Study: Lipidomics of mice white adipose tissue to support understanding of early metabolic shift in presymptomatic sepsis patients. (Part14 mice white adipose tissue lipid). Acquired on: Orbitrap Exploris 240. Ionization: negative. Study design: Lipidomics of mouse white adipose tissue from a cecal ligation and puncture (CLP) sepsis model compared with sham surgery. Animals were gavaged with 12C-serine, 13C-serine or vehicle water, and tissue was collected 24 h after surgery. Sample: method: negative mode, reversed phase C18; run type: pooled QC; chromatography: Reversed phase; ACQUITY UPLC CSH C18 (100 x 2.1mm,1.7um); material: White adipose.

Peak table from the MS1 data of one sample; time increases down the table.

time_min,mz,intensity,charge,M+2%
5.24,784.067,4.0e5,1,-
5.24,827.980,3.2e5,-,-
5.28,803.120,5.9e5,-,-
5.29,653.087,2.3e6,-,-
5.29,811.128,2.0e6,1,53
5.29,203.087,1.5e6,-,-
5.29,876.037,8.4e5,-,-
5.29,804.118,6.1e5,1,-
5.29,850.113,5.0e5,-,-
5.29,827.094,4.6e5,-,-
5.29,895.011,4.4e5,-,-
5.30,654.087,2.0e6,1,34
5.30,833.034,1.6e6,1,88
5.30,815.141,1.1e6,1,72
5.30,877.039,7.8e5,-,-
5.30,866.007,7.1e5,-,-
5.30,802.121,7.0e5,-,-
5.30,203.074,6.3e5,-,-
5.30,745.251,5.6e5,-,-
5.30,851.107,5.2e5,-,-
5.30,849.110,5.1e5,-,-
5.30,828.153,4.5e5,1,-
5.30,828.094,4.3e5,-,-
5.30,928.012,4.1e5,1,99
5.30,829.097,3.8e5,-,-
5.30,905.053,3.5e5,-,-
5.30,1013.087,2.9e5,-,-
5.30,227.492,2.8e5,-,-
5.31,891.008,8.7e5,1,102
5.31,938.041,5.0e5,1,-
5.31,201.071,4.3e5,-,-
5.31,901.039,4.0e5,-,-
5.31,902.037,3.9e5,1,-
5.31,843.027,3.6e5,-,-
5.32,831.112,8.9e5,-,-
5.32,867.008,6.7e5,-,-
5.32,808.036,3.4e5,-,-
5.35,848.544,4.8e5,1,-
5.35,799.139,3.9e5,1,-
5.36,810.035,4.4e5,-,-
5.37,924.056,9.5e5,1,91
5.37,934.081,7.6e5,1,54
5.37,898.559,3.4e5,1,-
5.37,906.132,2.8e5,1,-
5.40,729.178,1.7e6,1,55
5.40,871.141,2.9e5,1,-
5.41,655.066,9.6e5,1,47
5.41,818.163,4.3e5,1,32
5.41,949.160,3.8e5,1,74
5.41,848.151,3.7e5,-,-
5.41,953.136,3.0e5,-,-
5.41,836.166,3.0e5,1,-
5.41,1419.378,2.9e5,1,94
5.42,814.040,2.2e6,1,58
5.42,1007.148,2.0e6,1,93
5.42,1028.049,1.9e6,1,106
5.42,929.132,1.8e6,1,106
5.42,875.147,1.8e6,1,59
5.42,1020.018,1.7e6,1,58
5.42,956.152,1.7e6,1,86
5.42,1018.020,1.3e6,1,-
5.42,939.161,1.1e6,-,-
5.42,940.161,1.1e6,1,54
5.42,813.043,1.0e6,-,-
5.42,1438.303,9.8e5,1,-
5.42,371.066,9.7e5,1,24
5.42,741.213,8.8e5,1,-
5.42,785.179,6.4e5,1,61
5.42,1448.331,5.0e5,1,-
5.42,298.047,4.9e5,-,-
5.42,224.028,4.3e5,-,-
5.42,704.466,4.0e5,1,-
5.42,830.104,3.9e5,-,-
5.42,299.043,3.5e5,-,-
5.42,727.107,3.4e5,-,-
5.42,857.181,3.4e5,1,38
5.42,225.025,3.4e5,-,-
5.42,544.458,3.3e5,1,-
5.42,728.108,3.3e5,-,-
5.42,984.051,3.0e5,1,63
5.42,952.143,2.9e5,-,-
5.42,835.167,2.9e5,-,-
5.43,842.128,2.6e6,1,44
5.43,297.047,2.6e6,-,-
5.43,795.167,3.7e5,1,76
5.43,874.051,3.4e5,1,-
5.43,793.171,3.3e5,-,-
5.43,445.084,3.2e5,1,26
5.43,794.169,3.1e5,-,-
5.44,849.111,1.2e6,1,67
5.44,856.180,3.7e5,-,-
5.45,812.041,1.6e6,-,-
5.45,1038.078,6.4e5,1,-
5.45,846.154,4.0e5,1,-
5.46,882.053,6.6e5,1,-
5.47,820.070,4.2e5,1,-
5.48,818.069,3.8e5,-,-
5.52,925.505,2.9e5,1,-
5.53,798.528,3.1e5,1,-
5.54,894.084,1.5e6,1,-
5.54,953.122,1.4e6,1,74
5.54,902.113,9.9e5,1,78
5.54,876.038,8.3e5,1,-
5.54,886.054,7.6e5,-,-
5.54,901.040,5.0e5,1,61
5.54,938.043,4.6e5,1,59
5.54,831.112,4.5e5,-,-
5.54,956.041,3.0e5,1,29
5.54,802.123,2.9e5,-,-
5.55,1488.286,1.7e6,1,91
5.55,1487.286,1.2e6,-,-
5.55,833.035,1.0e6,1,70
5.55,815.139,1.0e6,1,49
5.55,671.099,9.6e5,1,55
5.55,811.128,8.0e5,1,40
5.55,653.087,7.2e5,1,52
5.55,866.008,5.7e5,1,-
5.55,891.008,5.0e5,1,87
5.55,928.014,4.8e5,1,104
5.59,692.466,2.3e6,1,13
5.60,221.842,3.7e5,-,-
5.60,819.137,3.3e5,1,-
5.61,774.529,9.3e5,1,12
5.62,896.084,5.6e5,1,33
5.62,219.845,5.2e5,-,-
5.64,999.132,3.1e5,1,84
5.64,207.837,2.8e5,-,-
5.65,1020.018,2.0e6,1,60
5.65,1018.020,1.6e6,1,-
5.65,206.973,1.5e6,-,-
5.65,1066.025,4.2e5,1,-
5.65,256.955,3.2e5,-,-
5.65,1026.061,2.9e5,1,-
5.66,1038.078,2.8e6,1,76
5.66,929.132,1.7e6,1,98
5.66,849.111,1.3e6,1,59
5.66,210.950,3.5e5,-,-
5.67,1007.148,2.7e6,1,-
5.67,956.155,2.2e6,1,72
5.67,821.114,4.4e5,1,76
5.67,983.051,4.2e5,1,92
5.67,1064.026,3.3e5,1,-
5.67,878.145,3.1e5,1,-
5.68,883.534,2.7e6,1,17
5.68,1055.130,4.6e5,1,68
5.68,1014.088,3.8e5,-,-
5.68,965.157,3.3e5,1,-
5.69,1015.084,4.0e5,1,40
5.71,874.560,4.3e5,-,-
5.71,760.492,3.5e5,1,-
5.71,1013.089,3.1e5,-,-
5.73,857.131,1.6e6,1,-
5.73,870.001,1.5e6,1,46
5.73,868.003,1.2e6,1,-
5.73,779.115,1.1e6,1,85
5.73,824.544,1.0e6,1,15
5.73,862.099,5.2e5,1,-
5.73,793.134,4.3e5,1,-
5.73,808.136,2.9e5,1,-
5.74,840.009,3.0e6,1,52
5.74,848.040,2.7e6,1,87
5.74,838.011,2.7e6,1,-
5.74,893.087,1.2e6,-,-
5.74,858.069,1.1e6,1,44
5.74,884.054,9.6e5,-,-
5.74,883.059,6.3e5,-,-
5.74,801.120,5.1e5,1,-
5.74,898.027,2.9e5,1,84
5.74,653.089,2.8e5,1,-
5.75,817.158,2.4e6,1,68
5.75,727.107,9.9e5,1,51
5.75,944.020,9.0e5,1,68
5.75,937.998,8.4e5,1,96
5.75,829.980,8.4e5,1,59
5.75,655.067,8.4e5,1,44
5.75,979.129,6.3e5,1,90
5.75,827.982,6.2e5,1,-
5.75,919.075,5.2e5,1,68
5.75,880.152,5.2e5,1,60
5.75,948.025,4.9e5,1,44
5.75,929.967,4.7e5,1,68
5.75,927.969,4.2e5,1,-
5.75,979.997,3.7e5,1,67
5.75,922.076,3.5e5,1,64
5.75,749.113,3.3e5,1,-
5.77,952.051,1.2e6,1,97
5.77,855.133,6.5e5,1,-
5.77,853.136,5.8e5,1,-
5.77,962.080,4.9e5,1,96
5.77,990.027,4.7e5,1,57
5.77,806.534,4.0e5,1,-
5.77,988.028,3.9e5,1,-
5.77,880.155,3.8e5,-,-
5.78,942.024,6.3e5,1,-
5.81,1055.129,3.2e5,1,74
5.82,1064.027,4.9e5,1,85
5.82,965.081,4.0e5,1,35
5.82,952.139,3.5e5,-,-
5.82,1052.130,3.0e5,1,84
5.83,956.152,2.6e6,1,73
5.83,849.111,1.9e6,1,67
5.83,983.051,5.6e5,1,90
5.83,680.466,5.3e5,1,-
5.83,965.155,4.8e5,1,79
5.83,822.115,4.6e5,-,-
5.83,823.115,4.2e5,1,21
5.83,1026.062,4.2e5,1,-
5.83,1016.024,3.1e5,1,-
5.83,1043.017,2.8e5,1,79
5.84,929.132,2.8e6,1,107
5.84,877.146,8.5e5,1,-
5.84,821.114,5.5e5,-,-
5.84,733.549,4.0e5,1,-
5.84,1055.996,3.6e5,1,63
5.87,788.073,3.0e6,1,72
5.87,770.013,1.1e6,1,60
5.87,768.016,8.5e5,1,-
5.87,882.057,7.4e5,-,-
5.87,1352.248,4.0e5,1,65
5.87,741.154,3.8e5,1,-
5.89,798.102,1.3e6,1,43
5.90,892.084,1.4e6,1,71
5.90,903.114,6.1e5,-,-
5.90,235.926,5.9e5,-,-
5.90,668.466,2.9e5,-,-
5.92,939.161,2.7e6,1,77
5.93,915.012,3.1e5,-,-
5.95,671.099,1.3e6,1,45
5.95,815.140,7.5e5,1,-
5.95,811.128,5.6e5,1,47
5.95,832.111,5.2e5,-,-
5.95,833.034,4.9e5,1,100
5.95,655.088,3.5e5,-,-
5.95,895.012,3.2e5,1,58
5.96,800.544,1.6e6,1,13
5.96,891.009,6.8e5,1,87
5.96,653.086,6.0e5,-,-
5.96,833.110,5.6e5,1,37
5.96,905.112,5.5e5,1,46
5.96,802.123,4.8e5,-,-
5.96,826.062,4.7e5,1,39
5.96,654.089,4.4e5,-,-
5.96,916.007,3.4e5,1,60
5.97,866.008,7.2e5,1,-
5.97,930.015,4.2e5,1,32
5.97,914.009,3.8e5,-,-
5.97,828.155,3.7e5,1,61
5.97,929.017,3.6e5,-,-
5.97,946.019,2.8e5,1,107
5.98,905.977,6.3e5,1,61
5.98,831.112,6.2e5,-,-
5.98,876.039,6.1e5,1,-
5.98,903.981,4.4e5,1,-
5.98,928.016,3.2e5,-,-
5.99,874.997,8.6e5,-,-
5.99,817.140,4.7e5,-,-
6.03,1088.015,4.7e5,1,101
6.03,1079.985,3.6e5,1,74
6.04,846.010,1.2e6,1,58
6.04,844.014,8.7e5,1,-
6.04,1069.100,3.3e5,1,72
6.05,874.100,1.8e6,1,44
6.05,249.978,6.9e5,-,-
6.05,878.122,6.2e5,-,-
6.05,880.119,6.0e5,1,-
6.05,817.152,5.8e5,1,64
6.05,786.507,4.6e5,-,-
6.05,888.150,4.4e5,-,-
6.06,746.169,3.0e6,1,45
6.06,824.545,8.7e5,-,-
6.07,828.562,3.4e5,-,-
6.08,850.561,1.5e6,-,-
6.08,773.205,1.3e6,1,66
6.08,713.145,1.0e6,-,-
6.08,567.087,7.5e5,-,-
6.08,776.203,4.0e5,-,-
6.08,669.120,3.6e5,-,-
6.09,684.172,2.2e6,1,25
6.09,639.126,1.2e6,-,-
6.09,568.089,4.7e5,-,-
6.10,683.172,2.4e6,-,-
6.10,971.101,8.9e5,-,-
6.11,715.144,7.6e5,-,-
6.11,714.147,7.4e5,-,-
6.11,736.494,5.5e5,-,-
6.12,774.529,1.2e6,1,-
6.12,932.134,1.1e6,1,-
6.12,992.048,8.1e5,-,-
6.12,201.071,7.4e5,-,-
6.12,923.106,7.3e5,-,-
6.12,227.495,6.0e5,-,-
6.12,1016.086,5.4e5,-,-
6.14,878.127,2.9e6,-,-
6.14,655.158,1.3e6,1,-
6.14,203.074,1.1e6,-,-
6.14,317.072,9.5e5,-,-
6.14,219.307,6.4e5,-,-
6.14,922.105,6.1e5,-,-
6.14,219.301,6.0e5,-,-
6.14,227.022,5.9e5,-,-
6.15,879.327,1.8e6,-,-
6.15,945.202,1.2e6,1,-
6.15,952.175,8.8e5,-,-
6.15,219.807,6.5e5,-,-
6.15,219.557,6.4e5,-,-
6.15,997.163,6.0e5,-,-
6.15,857.205,5.9e5,-,-
6.15,315.058,5.7e5,-,-
6.15,325.184,5.1e5,-,-
6.15,219.801,4.0e5,-,-
6.16,298.047,2.4e6,-,-
6.16,299.044,1.9e6,-,-
6.16,902.216,1.5e6,-,-
6.16,243.053,1.1e6,-,-
6.16,804.196,8.9e5,-,-
6.16,911.195,8.4e5,1,79
6.16,219.551,5.8e5,-,-
6.17,763.560,1.2e6,1,-
6.17,931.135,1.2e6,-,-
6.17,994.047,1.2e6,1,63
6.17,1017.085,8.0e5,1,-
6.18,993.052,8.0e5,-,-
6.18,972.096,6.1e5,-,-
6.18,581.139,5.8e5,-,-
6.19,805.197,6.3e5,-,-
6.20,762.529,5.0e5,-,-
6.20,440.888,3.3e5,-,-
6.21,864.165,1.2e6,1,44
6.21,863.162,1.1e6,-,-
6.21,1009.143,3.0e5,-,-
6.22,976.134,2.8e6,1,64
6.23,667.141,4.3e5,-,-
6.26,725.144,9.5e5,-,-
6.26,417.071,6.8e5,-,-
6.28,755.175,1.3e6,-,-
6.28,751.158,6.0e5,-,-
6.28,878.078,4.5e5,-,-
6.28,844.146,3.7e5,-,-
6.29,639.127,1.9e6,1,56
6.29,800.544,1.5e6,1,-
6.29,756.175,1.1e6,1,-
6.29,389.076,7.9e5,-,-
6.29,1422.261,7.7e5,1,-
6.29,871.533,6.5e5,1,-
6.29,594.075,5.5e5,-,-
6.29,773.145,4.7e5,-,-
6.29,742.154,4.3e5,-,-
6.29,773.204,3.0e5,-,-
6.30,1367.350,2.6e6,1,-
6.30,773.068,7.5e5,1,77
6.30,1420.260,6.3e5,1,-
6.30,249.978,4.1e5,-,-
6.30,754.178,4.0e5,-,-
6.31,768.189,5.7e5,-,-
6.31,816.069,5.3e5,-,-
6.31,567.087,4.4e5,-,-
6.31,832.089,2.9e5,-,-
6.32,642.125,5.7e5,-,-
6.32,894.548,4.8e5,-,-
6.32,766.095,3.4e5,-,-
6.32,875.152,3.3e5,-,-
6.33,870.047,3.5e5,-,-
6.34,804.103,1.9e6,1,-
6.34,803.102,1.8e6,-,-
6.34,849.112,6.6e5,1,-
6.34,1020.018,5.4e5,-,-
6.34,655.068,4.5e5,-,-
6.35,944.020,1.1e6,-,-
6.35,570.474,1.0e6,1,-
6.35,831.094,7.4e5,-,-
6.35,946.018,7.2e5,-,-
6.35,929.132,5.8e5,1,-
6.35,1008.148,5.2e5,-,-
6.35,824.062,4.8e5,-,-
6.35,745.115,4.8e5,-,-
6.35,1019.020,4.4e5,-,-
6.36,933.125,1.5e6,1,65
6.36,955.049,1.4e6,-,-
6.36,963.079,1.3e6,1,-
6.36,1028.050,7.7e5,1,99
6.36,853.135,7.2e5,1,101
6.36,880.154,5.5e5,1,72
6.36,524.468,4.3e5,1,-
6.36,993.050,3.5e5,-,-
6.36,1022.018,3.2e5,-,-
6.37,952.051,2.1e6,1,-
6.37,877.129,7.5e5,-,-
6.37,931.141,6.6e5,-,-
6.37,1009.135,6.3e5,1,78
6.37,879.128,6.1e5,-,-
6.38,712.492,7.7e5,1,-
6.38,945.020,6.8e5,-,-
6.38,943.023,6.5e5,-,-
6.38,713.146,6.3e5,1,51
6.38,1007.148,6.1e5,-,-
6.38,560.445,3.9e5,-,-
6.39,1104.067,4.8e5,1,64
6.39,1038.079,3.6e5,1,-
6.41,869.185,6.1e5,1,-
6.41,967.173,6.0e5,1,86
